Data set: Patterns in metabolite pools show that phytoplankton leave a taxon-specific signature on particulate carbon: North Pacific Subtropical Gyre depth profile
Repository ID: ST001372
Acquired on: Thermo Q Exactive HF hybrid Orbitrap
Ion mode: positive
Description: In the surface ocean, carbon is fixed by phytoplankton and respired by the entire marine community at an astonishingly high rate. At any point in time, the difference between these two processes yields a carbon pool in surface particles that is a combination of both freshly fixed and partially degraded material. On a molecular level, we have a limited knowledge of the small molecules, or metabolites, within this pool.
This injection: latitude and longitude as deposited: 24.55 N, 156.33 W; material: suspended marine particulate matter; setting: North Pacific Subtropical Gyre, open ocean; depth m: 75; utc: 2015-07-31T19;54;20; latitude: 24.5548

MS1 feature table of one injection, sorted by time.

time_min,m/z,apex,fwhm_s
6.67,200.165,2.3e5,7
6.67,245.223,5.8e4,7
6.67,222.146,4.7e4,6
6.68,127.039,2.1e5,1
6.68,556.297,7.2e4,2
6.68,209.201,6.8e4,28
6.68,280.158,7.2e4,2
6.69,111.021,6.6e5,1
6.69,679.512,3.4e5,2
6.69,359.233,1.0e5,2
6.69,94.546,1.0e5,6
6.69,701.494,9.1e4,2
6.70,724.570,1.3e5,2
6.70,205.086,6.7e4,3
6.70,136.062,6.3e5,2
6.70,141.047,2.0e5,2
6.70,157.159,1.8e5,3
6.70,223.097,4.2e4,4
6.71,175.169,6.3e5,3
6.71,216.096,6.4e4,3
6.71,95.050,5.0e5,12
6.71,170.469,1.9e5,7
6.71,190.983,1.6e5,7
6.71,275.889,1.0e5,7
6.71,126.055,4.5e4,4
6.72,156.991,3.8e5,6
6.72,303.884,3.7e5,7
6.72,287.397,1.0e5,8
6.72,508.828,6.2e4,6
6.74,288.217,1.3e5,3
6.74,131.035,6.2e4,8
6.77,141.014,4.1e4,314
6.78,153.127,4.7e4,5
6.78,442.338,8.7e4,9
6.81,143.011,1.2e5,355
6.81,322.400,7.0e4,4
6.81,197.048,6.2e4,4
6.81,183.986,6.1e4,5
6.81,170.971,5.4e4,2
6.81,172.996,5.3e4,6
6.81,180.575,4.9e4,4
6.81,189.959,4.3e4,5
6.81,174.957,4.1e4,4
6.81,447.293,4.1e4,6
6.81,147.971,4.0e4,4
6.82,153.011,1.6e5,5
6.82,199.030,7.6e4,258
6.82,170.978,4.3e4,5
6.82,425.311,4.2e4,9
6.83,307.118,6.1e4,3
6.84,152.995,6.7e5,6
6.84,153.993,6.3e5,6
6.84,95.044,6.2e5,3
6.84,94.546,4.7e5,3
6.84,180.073,3.6e5,4
6.84,110.521,3.3e5,7
6.84,132.035,1.8e5,4
6.84,124.041,1.8e5,4
6.84,111.520,1.1e5,3
6.84,131.035,9.0e4,5
6.84,133.530,8.6e4,4
6.84,149.956,8.3e4,4
6.84,115.557,7.9e4,3
6.84,207.018,7.2e4,4
6.84,115.059,6.5e4,4
6.84,180.022,6.1e4,4
6.84,115.060,5.5e4,4
6.84,195.050,5.2e4,7
6.84,217.979,3.9e4,4
6.84,156.966,3.9e4,5
6.84,287.397,7.1e5,3
6.84,158.961,6.8e5,5
6.84,224.012,6.1e5,4
6.84,270.910,5.8e5,3
6.84,114.559,5.5e5,4
6.84,158.986,5.4e5,4
6.84,345.861,5.4e5,1
6.84,275.889,5.2e5,4
6.84,181.015,4.7e5,4
6.84,192.062,4.0e5,3
6.84,508.828,4.0e5,2
6.84,184.986,3.5e5,3
6.84,94.547,3.3e5,3
6.84,536.823,3.1e5,3
6.84,302.886,3.0e5,1
6.84,228.933,2.9e5,2
6.84,165.068,2.7e5,4
6.84,141.983,2.6e5,3
6.84,197.993,2.6e5,5
6.84,186.956,2.6e5,5
6.84,181.988,2.5e5,4
6.84,141.051,2.4e5,4
6.84,266.884,2.4e5,1
6.84,111.522,2.3e5,3
6.84,155.991,2.3e5,6
6.84,137.988,2.3e5,4
6.84,110.519,2.2e5,5
6.84,168.484,2.1e5,4
6.84,304.385,2.1e5,1
6.84,195.020,2.0e5,6
